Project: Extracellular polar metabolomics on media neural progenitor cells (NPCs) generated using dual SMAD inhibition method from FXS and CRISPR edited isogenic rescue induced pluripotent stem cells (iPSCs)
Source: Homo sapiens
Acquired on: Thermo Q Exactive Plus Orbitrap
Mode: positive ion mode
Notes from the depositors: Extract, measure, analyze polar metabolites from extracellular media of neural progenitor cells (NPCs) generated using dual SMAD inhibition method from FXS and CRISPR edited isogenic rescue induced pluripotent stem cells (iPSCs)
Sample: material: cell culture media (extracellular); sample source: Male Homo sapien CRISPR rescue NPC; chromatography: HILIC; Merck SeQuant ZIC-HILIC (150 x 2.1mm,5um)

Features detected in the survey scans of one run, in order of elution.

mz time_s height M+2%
769.497 131 1.5e5 -
377.233 131 1.5e5 -
761.392 131 9.6e4 -
498.309 131 9.5e4 -
190.126 131 8.3e4 -
115.076 131 8.0e4 -
101.060 131 6.7e4 -
608.385 133 4.6e5 -
692.405 133 4.5e5 -
288.253 133 4.3e5 18
258.242 133 3.6e5 -
652.411 133 3.3e5 -
782.473 133 2.5e5 -
696.435 133 2.4e5 -
542.336 133 2.4e5 -
527.660 133 2.2e5 -
571.686 133 2.0e5 -
557.011 133 1.9e5 -
804.486 133 1.7e5 -
586.362 133 1.3e5 -
379.248 133 9.8e4 -
848.512 133 8.0e4 -
183.101 133 7.3e4 -
163.112 133 6.7e4 -
584.356 134 4.7e5 -
562.343 134 4.3e5 -
272.258 134 4.0e5 -
760.460 134 3.5e5 -
360.201 134 1.6e5 -
512.985 134 1.3e5 -
826.499 134 1.3e5 -
516.301 136 3.9e5 -
518.317 136 2.8e5 -
230.248 136 2.3e5 -
601.037 136 1.2e5 -
621.392 136 8.5e4 -
122.086 136 5.7e4 -
540.330 137 2.8e5 -
304.248 137 2.2e5 -
266.172 137 1.4e5 -
496.303 137 1.2e5 -
301.285 137 1.0e5 -
198.185 137 9.7e4 -
472.275 139 2.7e5 -
224.074 139 1.6e5 -
240.232 139 1.4e5 -
371.227 139 1.1e5 -
417.154 139 9.3e4 -
174.112 139 9.1e4 -
190.089 139 8.3e4 -
165.031 140 2.0e5 -
197.165 140 1.4e5 -
156.138 140 1.1e5 -
265.111 140 8.4e4 -
327.201 141 3.2e5 -
428.248 141 1.7e5 -
142.086 141 1.2e5 -
335.130 141 7.3e4 -
185.201 141 7.1e4 -
221.170 143 3.6e5 -
212.164 143 2.0e5 -
154.086 143 5.6e4 -
159.076 143 5.4e4 -
116.071 144 4.4e5 -
306.263 144 3.5e5 -
231.170 144 1.8e5 -
198.149 144 1.2e5 -
256.175 146 3.2e5 -
192.159 146 1.9e5 -
114.102 146 1.1e5 -
186.112 146 9.9e4 -
261.121 146 6.0e4 -
122.077 146 5.3e4 -
278.247 147 3.2e5 -
155.154 147 2.2e5 -
440.321 147 1.4e5 -
402.211 147 1.4e5 -
177.112 147 1.2e5 -
383.217 147 1.2e5 -
213.159 147 9.4e4 -
250.987 147 9.0e4 -
313.175 147 8.9e4 -
140.107 147 8.4e4 -
172.133 147 8.0e4 -
158.117 147 7.7e4 -
666.389 147 7.6e4 -
200.237 147 7.1e4 -
339.311 147 5.9e4 -
282.114 149 1.1e5 -
488.306 149 1.0e5 -
489.314 149 9.9e4 -
400.254 149 9.1e4 -
126.091 149 8.4e4 -
118.090 149 8.0e4 -
178.116 149 7.5e4 -
368.424 149 7.2e4 -
504.301 150 3.7e5 -
474.290 150 2.8e5 -
217.999 150 2.4e5 -
592.353 150 2.2e5 -
219.996 150 1.6e5 -
272.185 150 1.4e5 -
451.193 150 1.3e5 -
680.404 150 1.2e5 -
430.227 150 1.0e5 -
150.112 150 7.7e4 -
190.097 150 7.5e4 -
134.071 150 5.5e4 -
460.274 152 4.7e5 -
342.212 152 4.6e5 -
386.238 152 4.4e5 -
548.327 152 3.3e5 -
437.178 152 2.7e5 -
144.048 152 2.5e5 -
349.125 152 2.5e5 -
204.138 152 2.2e5 -
356.191 152 2.1e5 -
393.151 152 2.1e5 -
370.206 152 2.0e5 -
636.379 152 1.9e5 -
289.125 152 1.8e5 -
414.233 152 1.8e5 -
525.230 152 1.7e5 -
296.135 152 1.6e5 -
444.243 152 1.4e5 -
458.259 152 1.4e5 -
532.296 152 1.4e5 -
569.256 152 1.3e5 -
333.151 152 1.3e5 -
382.279 152 1.2e5 -
312.201 152 1.2e5 -
498.363 152 1.2e5 -
445.287 152 1.2e5 -
556.405 152 1.1e5 -
386.201 152 1.0e5 -
657.308 152 9.9e4 -
613.282 152 9.2e4 -
444.279 152 8.9e4 -
583.272 152 8.2e4 -
356.227 152 8.1e4 -
532.332 152 7.9e4 -
131.081 152 7.1e4 -
627.298 152 6.7e4 -
159.113 153 4.8e5 -
155.118 153 4.5e5 -
96.081 153 3.7e5 -
284.170 153 3.2e5 -
192.138 153 3.1e5 -
326.180 153 2.2e5 -
407.167 153 1.7e5 -
400.217 153 1.7e5 -
311.169 153 1.3e5 -
502.285 153 1.1e5 -
340.196 153 1.1e5 -
342.175 153 1.0e5 -
511.327 153 9.6e4 -
518.280 153 7.8e4 -
298.185 154 4.2e5 -
430.264 154 3.9e5 -
267.144 154 3.4e5 -
227.175 154 2.9e5 -
481.204 154 1.9e5 -
534.311 154 1.5e5 -
488.270 154 1.4e5 -
417.252 154 1.2e5 -
384.222 154 1.2e5 -
296.170 154 1.1e5 -
140.070 154 9.9e4 -
505.304 154 9.7e4 -
614.446 154 8.5e4 -
128.082 154 8.3e4 -
784.488 154 8.0e4 -
131.070 154 8.0e4 -
377.177 154 8.0e4 -
185.128 154 7.2e4 -
576.321 154 7.2e4 -
546.311 154 6.8e4 -
120.091 154 6.6e4 -
144.113 156 8.8e4 -
724.431 156 8.2e4 -
160.076 157 1.8e5 -
87.044 157 1.8e5 -
717.366 157 1.4e5 -
539.246 157 1.1e5 -
248.169 157 7.0e4 -
96.064 157 6.8e4 -
200.092 157 5.5e4 -
172.097 159 1.9e5 -
172.133 159 6.1e4 -
254.159 160 1.9e5 -
282.154 160 1.1e5 -
122.077 160 7.4e4 -
143.039 160 6.7e4 -
200.237 160 6.6e4 -
653.413 160 5.7e4 -
246.206 160 5.6e4 -
578.337 162 1.5e5 -
805.418 162 9.6e4 -
622.364 162 9.0e4 -
423.274 162 5.1e4 -
138.091 163 3.0e5 -
495.220 163 1.1e5 -
179.081 163 7.6e4 -
437.235 164 7.8e4 -
122.085 164 7.3e4 -
263.148 164 6.5e4 -
136.067 164 5.6e4 -
100.076 166 3.8e5 -
363.141 166 2.0e5 -
133.086 166 1.9e5 -
349.183 166 1.4e5 -
219.122 166 1.3e5 -
609.387 166 7.3e4 -
72.045 166 6.6e4 -
533.340 166 6.4e4 -
122.096 166 6.1e4 -
490.285 167 2.1e5 -
297.154 167 1.6e5 -
178.114 167 1.4e5 -
366.160 167 1.0e5 -
387.234 167 9.0e4 -
309.227 167 8.0e4 -
173.078 167 6.1e4 -
175.086 169 1.6e5 -
168.123 169 7.1e4 -
431.267 169 5.2e4 -
314.180 170 2.4e5 -
89.060 170 2.0e5 -
303.141 170 1.4e5 -
416.212 170 6.3e4 -
461.250 170 6.1e4 -
341.180 170 5.7e4 -
347.167 170 5.6e4 -
454.212 172 1.0e5 -
555.240 172 7.9e4 -
190.097 172 7.6e4 -
122.086 172 7.4e4 -
139.106 172 5.7e4 -
108.045 173 5.8e4 -
206.139 175 1.3e5 -
245.099 175 1.0e5 -
118.090 175 9.3e4 -
331.209 175 8.8e4 -
231.063 175 6.0e4 -
453.209 176 4.3e5 -
497.235 176 3.8e5 -
541.261 176 3.1e5 -
585.288 176 2.5e5 -
178.115 176 1.4e5 -
259.115 176 1.3e5 -
221.017 176 1.2e5 -
393.209 176 9.3e4 -
222.112 176 8.9e4 -
165.066 176 8.5e4 -
144.927 176 6.3e4 -
171.185 177 1.5e5 -
127.050 177 6.3e4 -
169.133 177 5.4e4 -
446.259 179 2.3e5 -
310.248 179 1.1e5 -
179.081 179 6.0e4 -
217.104 180 2.5e5 -
175.096 180 1.7e5 -
275.110 180 1.5e5 -
297.137 180 1.4e5 -
240.143 180 1.1e5 -
149.082 180 9.1e4 -
181.108 180 8.8e4 -
160.901 180 7.3e4 -
435.163 180 7.0e4 -
339.373 180 6.8e4 -
166.040 180 6.6e4 -
147.055 180 6.5e4 -
73.085 180 5.7e4 -
193.108 180 5.4e4 -
174.055 180 5.3e4 -
365.156 182 5.2e5 -
358.206 182 3.0e5 -
305.157 182 2.7e5 -
379.136 182 2.0e5 -
629.314 182 1.9e5 -
319.115 182 1.8e5 -
319.136 182 1.5e5 -
467.188 182 1.2e5 -
511.214 182 9.6e4 -
159.149 182 5.8e4 -
409.183 183 4.8e5 -
402.233 183 2.7e5 -
178.114 183 2.1e5 -
275.089 183 1.8e5 -
150.128 183 1.7e5 -
312.165 183 1.2e5 -
178.098 183 8.5e4 -
329.192 183 7.6e4 -
542.265 183 7.4e4 -
498.238 185 8.1e4 -
176.118 186 1.0e5 -
192.113 186 7.2e4 -
210.123 186 6.5e4 -
200.058 186 5.8e4 -
550.628 187 6.9e4 -
135.055 187 5.5e4 -
150.077 189 2.8e5 -
673.340 189 1.6e5 -
423.162 189 1.5e5 -
154.053 189 1.5e5 -
123.043 189 1.3e5 -
115.050 189 8.3e4 -
227.102 189 7.6e4 -
183.076 189 7.6e4 -
119.060 190 3.0e5 -
169.072 190 1.6e5 -
236.035 190 1.4e5 -
269.100 190 8.6e4 -
140.070 190 8.2e4 -
222.116 190 8.1e4 -
72.045 190 7.1e4 -
128.107 190 6.2e4 -
284.196 190 5.8e4 -
263.081 192 1.1e5 -
96.045 193 3.2e5 -
399.027 193 1.6e5 -
231.084 193 1.6e5 -
251.054 193 9.2e4 -
277.104 195 5.3e5 -
123.052 195 5.2e5 -
321.130 195 4.5e5 -
97.040 195 2.3e5 -
335.110 195 1.9e5 -
305.099 195 1.9e5 -
164.082 195 1.8e5 -
123.048 195 1.4e5 -
152.082 195 1.3e5 -
123.099 195 1.0e5 -
393.209 195 9.7e4 -
180.101 195 7.5e4 -
257.149 195 6.9e4 -
156.077 195 6.0e4 -
261.130 196 3.5e5 -
119.049 196 3.1e5 -
233.078 196 2.4e5 -
203.139 196 1.7e5 -
405.321 196 1.5e5 -
247.057 196 1.3e5 -
220.108 196 1.2e5 -
368.424 196 1.1e5 -
278.247 196 1.0e5 -
118.123 196 1.0e5 -
200.237 196 9.9e4 -
92.058 196 9.0e4 -
284.178 196 8.9e4 -
207.087 196 8.4e4 -
252.048 196 7.7e4 -
119.118 196 7.6e4 -
141.121 196 7.5e4 -
241.203 196 7.3e4 -
103.087 196 6.8e4 -
130.050 196 6.7e4 -
96.064 196 6.6e4 -
636.379 196 6.5e4 -
251.185 196 6.5e4 -
400.243 196 6.2e4 -
178.131 197 3.0e5 -
190.050 197 1.4e5 -
630.317 197 7.7e4 -
178.108 197 7.5e4 -
204.138 197 5.8e4 -
172.112 197 4.7e4 -
144.065 199 3.7e5 -
116.143 199 1.0e5 -
148.042 199 8.7e4 -
122.086 199 8.4e4 -
106.053 199 6.9e4 -
115.095 199 6.0e4 -
622.363 199 5.3e4 -
341.127 200 2.7e5 -
170.117 200 1.2e5 -
205.064 200 1.2e5 -
140.070 200 9.2e4 -
178.115 202 2.7e5 -
235.118 202 9.4e4 -
555.240 202 7.3e4 -
128.090 202 6.3e4 -
188.092 203 1.5e5 -
263.096 203 1.5e5 -
252.144 203 8.4e4 -
142.122 203 7.8e4 -
126.077 203 7.7e4 -
154.050 203 6.8e4 -
269.100 203 6.3e4 -
211.180 203 5.9e4 -
250.093 205 4.1e5 -
140.070 205 1.1e5 -
139.098 205 9.0e4 -
207.028 205 7.1e4 -
150.112 205 7.0e4 -
164.118 205 6.4e4 -
194.084 206 3.8e5 -
253.128 206 2.6e5 -
179.119 206 2.0e5 -
